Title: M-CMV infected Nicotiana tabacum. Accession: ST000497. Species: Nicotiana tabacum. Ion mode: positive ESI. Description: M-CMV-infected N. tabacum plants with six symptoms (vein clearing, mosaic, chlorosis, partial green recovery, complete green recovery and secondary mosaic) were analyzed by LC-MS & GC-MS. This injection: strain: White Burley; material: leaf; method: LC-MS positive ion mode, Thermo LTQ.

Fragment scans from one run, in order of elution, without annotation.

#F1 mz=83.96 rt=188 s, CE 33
83.86=100.0; 83.02=3.0

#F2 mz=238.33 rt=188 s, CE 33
220.28=100.0; 95.86=36.3; 109.93=34.9; 221.23=14.7; 192.12=6.5; 202.09=6.1; 107.93=4.5

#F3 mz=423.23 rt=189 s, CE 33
260.98=100.0; 262.09=11.7; 380.42=4.6

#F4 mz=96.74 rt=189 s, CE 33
96.90=100.0; 69.04=0.5

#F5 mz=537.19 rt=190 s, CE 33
519.08=100.0; 375.24=50.6; 343.12=31.6; 357.24=25.4

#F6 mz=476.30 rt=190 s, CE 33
459.26=100.0

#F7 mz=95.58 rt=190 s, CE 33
95.89=100.0; 62.95=0.7

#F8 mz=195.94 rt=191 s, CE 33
163.84=100.0; 162.90=6.8; 181.98=4.0

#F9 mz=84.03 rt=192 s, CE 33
83.86=100.0; 82.87=2.3

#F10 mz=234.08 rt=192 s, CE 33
217.12=100.0

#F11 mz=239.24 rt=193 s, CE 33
220.24=100.0; 221.28=62.5; 196.99=55.2; 192.18=32.0; 105.06=24.5; 222.18=15.7; 207.13=15.1; 193.27=12.4
169.69=12.1; 224.92=11.8; 152.08=11.7; 210.29=11.7; 211.17=11.2; 182.26=9.2; 161.09=9.1; 196.18=9.0
209.11=8.1; 133.06=8.0; 90.85=7.6; 167.01=7.4; 139.07=6.7; 165.92=5.9; 165.15=5.4; 218.98=5.3
195.13=5.1; 203.17=5.0; 202.06=5.0; 227.08=4.6

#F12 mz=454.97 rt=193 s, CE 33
239.15=100.0
